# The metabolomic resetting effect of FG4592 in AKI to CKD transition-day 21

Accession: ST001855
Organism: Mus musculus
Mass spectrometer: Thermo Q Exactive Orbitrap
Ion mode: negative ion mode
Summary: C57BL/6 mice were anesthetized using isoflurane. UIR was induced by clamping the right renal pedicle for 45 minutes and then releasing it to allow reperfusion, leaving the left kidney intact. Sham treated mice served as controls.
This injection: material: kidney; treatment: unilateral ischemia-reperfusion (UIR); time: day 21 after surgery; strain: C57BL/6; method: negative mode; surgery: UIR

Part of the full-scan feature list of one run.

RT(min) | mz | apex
5.36 | 188.092 | 3.4e5
5.37 | 297.119 | 6.9e4
5.37 | 742.146 | 3.5e4
5.37 | 164.062 | 5.7e4
5.38 | 251.114 | 2.8e4
5.39 | 137.023 | 2.4e5
5.39 | 266.090 | 6.3e4
5.39 | 150.041 | 3.8e4
5.39 | 737.641 | 2.6e4
5.39 | 87.007 | 4.0e5
5.39 | 383.115 | 1.9e5
5.40 | 124.039 | 3.3e5
5.40 | 257.078 | 1.4e5
5.40 | 164.063 | 1.0e5
5.40 | 166.073 | 4.6e4
5.40 | 167.045 | 3.0e4
5.42 | 293.055 | 1.7e5
5.42 | 320.074 | 1.0e5
5.42 | 303.084 | 6.5e4
5.42 | 295.052 | 3.9e4
5.43 | 122.023 | 4.9e5
5.43 | 252.088 | 2.6e5
5.43 | 116.034 | 2.0e5
5.43 | 193.061 | 1.6e5
5.43 | 131.070 | 9.4e4
5.43 | 343.995 | 3.4e4
5.43 | 179.045 | 2.8e4
5.44 | 147.044 | 4.3e5
5.44 | 196.061 | 3.9e4
5.44 | 157.930 | 3.7e4
5.44 | 316.891 | 3.5e4
5.44 | 129.054 | 4.7e5
5.44 | 227.997 | 5.7e4
5.44 | 269.015 | 5.6e4
5.44 | 344.077 | 4.0e4
5.44 | 210.022 | 3.6e4
5.44 | 253.032 | 3.1e4
5.44 | 362.018 | 2.9e4
5.44 | 229.119 | 2.8e4
5.45 | 165.068 | 7.9e4
5.45 | 289.050 | 5.2e4
5.45 | 593.117 | 4.4e4
5.45 | 132.922 | 4.4e4
5.45 | 278.034 | 4.0e4
5.45 | 729.643 | 3.9e4
5.45 | 188.056 | 3.1e4
5.45 | 286.912 | 3.0e4
5.45 | 734.149 | 3.0e4
5.46 | 337.070 | 3.5e5
5.46 | 116.034 | 1.9e5
5.46 | 294.030 | 1.4e5
5.46 | 308.099 | 1.3e5
5.46 | 192.911 | 6.3e4
5.46 | 196.903 | 4.1e4
5.46 | 217.029 | 3.2e4
5.46 | 145.013 | 2.9e4
5.46 | 260.024 | 2.8e4
5.47 | 147.044 | 6.6e5
5.47 | 115.919 | 4.8e5
5.47 | 208.934 | 2.4e5
5.47 | 274.094 | 2.0e5
5.47 | 278.052 | 2.0e5
5.47 | 232.059 | 1.6e5
5.47 | 246.994 | 1.6e5
5.47 | 215.032 | 1.2e5
5.47 | 263.997 | 1.2e5
5.47 | 210.931 | 9.2e4
5.47 | 235.954 | 6.7e4
5.47 | 431.076 | 6.4e4
5.47 | 312.003 | 6.2e4
5.47 | 161.081 | 5.9e4
5.47 | 210.077 | 5.3e4
5.47 | 191.019 | 5.2e4
5.47 | 166.043 | 5.2e4
5.47 | 397.126 | 5.1e4
5.47 | 175.060 | 4.9e4
5.47 | 338.038 | 4.8e4
5.47 | 116.919 | 4.6e4
5.47 | 206.996 | 4.3e4
5.47 | 209.934 | 4.1e4
5.47 | 466.172 | 3.8e4
5.47 | 189.076 | 3.6e4
5.47 | 260.060 | 3.3e4
5.47 | 231.932 | 3.2e4
5.47 | 234.077 | 3.1e4
5.48 | 129.054 | 5.6e5
5.48 | 122.023 | 5.1e5
5.48 | 112.984 | 4.7e5
5.48 | 151.025 | 3.3e5
5.48 | 131.034 | 2.1e5
5.48 | 133.013 | 1.2e5
5.48 | 174.022 | 9.9e4
5.48 | 82.953 | 4.8e4
5.48 | 232.119 | 4.2e4
5.48 | 152.001 | 3.9e4
5.48 | 365.003 | 3.5e4
5.49 | 91.002 | 1.8e5
5.49 | 309.065 | 3.5e4
5.49 | 319.045 | 3.4e4
5.50 | 346.065 | 6.9e4
5.50 | 367.030 | 5.2e4
5.50 | 284.066 | 5.1e4
5.50 | 382.994 | 4.7e4
5.50 | 180.029 | 3.0e4
5.50 | 401.005 | 2.9e4
5.50 | 358.151 | 2.7e4
5.50 | 351.056 | 2.6e4
5.50 | 323.075 | 2.6e4
5.51 | 404.157 | 2.8e4
5.51 | 300.182 | 6.3e4
5.51 | 416.585 | 3.2e4
5.52 | 364.089 | 1.4e5
5.52 | 339.067 | 1.0e5
5.52 | 347.099 | 3.4e5
5.52 | 301.093 | 6.5e4
5.52 | 379.115 | 3.8e4
5.53 | 176.057 | 6.1e4
5.53 | 124.039 | 3.2e5
5.53 | 234.081 | 2.9e4
5.53 | 230.049 | 2.9e4
5.54 | 264.001 | 7.8e4
5.54 | 725.137 | 2.9e4
5.54 | 444.211 | 2.6e4
5.55 | 232.028 | 4.8e5
5.55 | 188.002 | 5.6e4
5.55 | 437.177 | 2.8e4
5.55 | 263.024 | 6.9e4
5.55 | 281.108 | 6.1e4
5.56 | 441.094 | 2.7e4
5.57 | 263.098 | 9.7e4
5.57 | 577.620 | 3.2e4
5.58 | 199.006 | 5.3e4
5.58 | 209.045 | 4.7e4
5.58 | 588.611 | 3.0e4
5.58 | 295.052 | 2.6e4
5.58 | 202.054 | 1.4e5
5.59 | 255.881 | 4.4e4
5.59 | 195.913 | 2.9e4
5.59 | 289.051 | 5.6e4
5.59 | 573.114 | 4.5e4
5.60 | 436.588 | 2.8e4
5.60 | 585.120 | 2.8e4
5.61 | 300.182 | 6.5e4
5.62 | 204.030 | 1.7e5
5.62 | 233.012 | 1.1e5
5.62 | 273.884 | 3.0e4
5.62 | 168.835 | 3.0e4
5.62 | 332.077 | 2.9e4
5.62 | 967.887 | 4.1e4
5.64 | 292.120 | 8.1e4
5.64 | 170.832 | 3.5e4
5.65 | 143.914 | 3.3e5
5.65 | 327.095 | 2.7e4
5.65 | 436.173 | 1.1e5
5.65 | 222.077 | 7.9e4
5.66 | 122.023 | 4.8e5
5.66 | 295.130 | 3.4e4
5.66 | 288.937 | 3.1e4
5.67 | 116.034 | 2.0e5
5.67 | 244.029 | 2.0e5
5.67 | 233.103 | 3.5e4
5.67 | 281.089 | 3.5e4
5.68 | 210.026 | 2.6e5
5.68 | 731.833 | 2.7e4
5.69 | 87.007 | 4.2e5
5.69 | 500.237 | 2.7e4
5.70 | 400.198 | 4.0e4
5.70 | 332.126 | 3.0e4
5.71 | 124.039 | 3.0e5
5.71 | 204.981 | 1.8e5
5.71 | 411.128 | 6.7e4
5.71 | 241.977 | 2.9e4
5.72 | 134.893 | 5.0e5
5.72 | 296.100 | 1.9e5
5.72 | 134.060 | 1.6e5
5.72 | 580.614 | 4.2e4
5.73 | 236.093 | 4.0e5
5.73 | 389.121 | 9.4e4
5.73 | 362.102 | 4.9e4
5.73 | 394.112 | 4.5e4
5.73 | 214.108 | 4.2e4
5.73 | 266.104 | 3.0e4
5.73 | 410.087 | 2.8e4
5.74 | 190.050 | 6.7e4
5.74 | 426.051 | 6.6e4
5.74 | 248.096 | 3.2e4
5.76 | 304.079 | 3.4e5
5.76 | 267.074 | 1.6e5
5.76 | 176.057 | 7.0e4
5.76 | 325.045 | 6.2e4
5.76 | 783.852 | 3.5e4
5.76 | 341.009 | 2.9e4
5.76 | 420.142 | 2.1e5
5.76 | 178.042 | 1.2e5
5.76 | 208.065 | 9.5e4
5.76 | 445.087 | 3.8e4
5.76 | 178.040 | 3.5e4
5.76 | 327.042 | 3.1e4
5.78 | 124.039 | 3.2e5
5.78 | 137.023 | 2.6e5
5.78 | 175.984 | 1.8e5
5.78 | 179.047 | 8.3e4
5.78 | 292.032 | 3.9e4
5.78 | 148.039 | 3.8e4
5.78 | 132.044 | 3.4e4
5.78 | 214.027 | 3.0e4
5.79 | 277.977 | 3.5e5
5.79 | 202.995 | 1.5e5
5.79 | 246.039 | 8.1e4
5.79 | 131.993 | 5.3e4
5.79 | 357.110 | 4.8e4
5.79 | 352.017 | 4.2e4
5.79 | 396.189 | 4.0e4
5.79 | 308.009 | 3.6e4
5.79 | 236.010 | 3.2e4
5.79 | 245.096 | 3.1e4
5.79 | 237.062 | 3.1e4
5.80 | 218.997 | 2.4e5
5.80 | 180.033 | 5.7e4
5.80 | 470.093 | 5.4e4
5.80 | 377.110 | 4.8e4
5.80 | 367.081 | 3.7e4
5.81 | 445.149 | 4.0e5
5.81 | 349.013 | 1.4e5
5.81 | 232.028 | 7.5e4
5.81 | 275.056 | 2.6e4
5.82 | 329.086 | 5.4e5
5.82 | 266.090 | 4.5e5
5.82 | 137.023 | 2.7e5
5.82 | 279.996 | 2.4e5
5.82 | 541.173 | 1.5e5
5.82 | 366.015 | 1.3e5
5.82 | 393.003 | 1.1e5
5.82 | 350.051 | 5.3e4
5.82 | 186.076 | 4.2e4
5.82 | 424.085 | 3.8e4
5.82 | 540.177 | 3.5e4
5.82 | 253.072 | 2.8e4
5.83 | 117.018 | 2.6e5
5.83 | 308.078 | 9.8e4
5.83 | 352.048 | 2.6e4
5.84 | 134.894 | 5.3e5
5.84 | 396.127 | 1.4e5
5.84 | 284.089 | 5.6e4
5.84 | 590.048 | 3.1e4
5.85 | 296.114 | 2.1e5
5.85 | 138.055 | 2.1e5
5.85 | 145.049 | 2.0e5
5.85 | 188.092 | 3.7e4
5.86 | 233.012 | 2.1e5
5.86 | 222.026 | 1.7e5
5.87 | 186.113 | 4.1e5
5.88 | 307.124 | 4.3e4
5.88 | 90.932 | 3.1e4
5.88 | 257.151 | 2.7e4
5.89 | 260.151 | 1.1e5
5.89 | 152.045 | 2.7e4
5.91 | 149.993 | 3.6e5
5.91 | 151.025 | 3.0e5
5.91 | 118.050 | 2.0e5
5.91 | 249.008 | 1.6e5
5.91 | 360.924 | 1.4e5
5.91 | 358.927 | 1.1e5
5.91 | 290.968 | 4.2e4
5.91 | 390.937 | 4.1e4
5.91 | 210.077 | 3.5e4
5.91 | 451.860 | 3.2e4
5.92 | 286.974 | 3.3e5
5.92 | 646.908 | 2.9e5
5.92 | 652.900 | 2.0e5
5.92 | 422.876 | 1.6e5
5.92 | 405.873 | 1.4e5
5.92 | 362.921 | 6.1e4
5.92 | 221.093 | 4.1e4
5.92 | 324.927 | 3.6e4
5.92 | 324.931 | 2.8e4
5.92 | 449.863 | 2.6e4
5.93 | 648.906 | 5.9e5
5.93 | 385.946 | 3.6e5
5.93 | 220.061 | 3.4e5
5.93 | 137.023 | 2.6e5
5.93 | 239.997 | 1.3e5
5.93 | 389.940 | 1.1e5
5.93 | 498.913 | 8.3e4
5.93 | 406.912 | 7.0e4
5.93 | 496.916 | 6.3e4
5.93 | 426.870 | 5.8e4
5.93 | 195.041 | 5.0e4
5.93 | 249.063 | 4.5e4
5.93 | 324.967 | 2.9e4
5.93 | 227.997 | 2.8e4
5.94 | 408.909 | 1.0e5
5.94 | 409.867 | 5.7e4
5.94 | 410.906 | 5.0e4
5.94 | 392.935 | 3.5e4
5.95 | 415.232 | 3.3e4
5.96 | 172.097 | 2.6e5
5.96 | 202.017 | 2.0e5
5.96 | 241.119 | 1.2e5
5.96 | 495.120 | 1.2e5
5.96 | 292.120 | 1.0e5
5.96 | 336.073 | 5.7e4
5.96 | 363.167 | 5.2e4
5.96 | 348.087 | 5.0e4
5.96 | 194.909 | 3.8e4
5.96 | 156.936 | 2.7e4
5.97 | 164.071 | 5.3e5
5.97 | 399.145 | 1.0e5
5.97 | 242.013 | 3.3e4
5.97 | 545.130 | 3.2e4
5.97 | 148.918 | 3.1e4
5.98 | 168.835 | 4.8e4
5.99 | 610.610 | 2.3e5
5.99 | 197.013 | 3.5e4
5.99 | 256.119 | 2.8e4
5.99 | 338.038 | 2.7e4
5.99 | 188.035 | 4.6e5
5.99 | 233.012 | 2.4e5
5.99 | 170.832 | 6.6e4
6.00 | 324.073 | 1.3e5
6.00 | 311.939 | 2.6e4
6.02 | 252.088 | 2.4e5
6.02 | 132.867 | 1.3e5
6.02 | 134.864 | 6.7e4
6.03 | 164.071 | 5.0e5
6.04 | 214.108 | 4.7e4
6.04 | 344.183 | 2.8e4
6.05 | 222.077 | 4.6e4
6.06 | 293.115 | 7.6e4
6.06 | 124.021 | 7.3e4
6.06 | 168.011 | 2.9e4
6.06 | 164.071 | 5.4e5
6.06 | 201.113 | 4.2e5
6.06 | 271.076 | 9.3e4
6.06 | 204.124 | 3.8e4
6.06 | 190.928 | 3.5e4
6.08 | 149.993 | 3.8e5
6.08 | 261.008 | 9.4e4
6.08 | 87.130 | 2.7e4
6.09 | 153.022 | 8.8e4
6.09 | 195.913 | 2.7e4
6.09 | 217.017 | 2.6e5
6.09 | 806.134 | 4.3e4
6.10 | 261.088 | 6.7e4
6.11 | 208.061 | 4.0e5
6.12 | 149.993 | 3.7e5
6.12 | 424.123 | 2.5e5
6.12 | 310.116 | 1.4e5
6.12 | 109.028 | 3.9e4
6.13 | 137.023 | 2.6e5
6.13 | 218.049 | 4.9e4
6.13 | 356.099 | 3.0e4
6.14 | 134.893 | 5.2e5
6.15 | 184.097 | 1.5e5
6.15 | 266.079 | 5.2e4
6.16 | 359.126 | 4.5e4
6.16 | 189.985 | 2.9e4
6.17 | 137.023 | 2.6e5
6.17 | 238.108 | 3.1e4
6.17 | 271.094 | 3.0e4
6.18 | 149.993 | 3.8e5
6.18 | 274.891 | 3.3e4
6.18 | 227.140 | 7.2e4
6.19 | 170.081 | 3.3e5
6.19 | 253.120 | 1.8e5
6.19 | 206.920 | 4.5e4
6.20 | 213.879 | 6.6e4
6.21 | 238.076 | 6.9e4
6.21 | 204.923 | 4.7e4
6.21 | 285.056 | 2.9e4
6.21 | 319.140 | 3.4e5
6.21 | 116.034 | 2.2e5
6.21 | 164.034 | 8.6e4
6.21 | 172.829 | 3.6e4
6.22 | 143.914 | 3.8e5
6.22 | 192.928 | 7.6e4
6.22 | 215.876 | 3.3e4
6.22 | 87.007 | 4.4e5
6.22 | 209.990 | 7.8e4
6.23 | 177.902 | 6.1e4
6.23 | 248.006 | 3.7e4
6.23 | 137.023 | 3.3e5
6.23 | 421.184 | 3.3e4
6.24 | 273.891 | 1.2e5
6.25 | 118.050 | 2.1e5
6.25 | 273.065 | 2.8e4
6.25 | 252.037 | 2.7e4
6.26 | 272.060 | 4.3e4
6.26 | 146.937 | 3.1e4
6.26 | 338.089 | 2.7e4
6.27 | 254.103 | 7.2e4
6.27 | 543.280 | 3.3e4
6.27 | 305.034 | 2.9e4
6.27 | 247.028 | 9.1e4
6.27 | 274.040 | 4.4e4
6.27 | 404.105 | 3.5e4
6.29 | 443.168 | 3.6e5
6.29 | 250.072 | 3.6e5
6.29 | 147.029 | 1.5e5
6.29 | 341.938 | 1.3e5
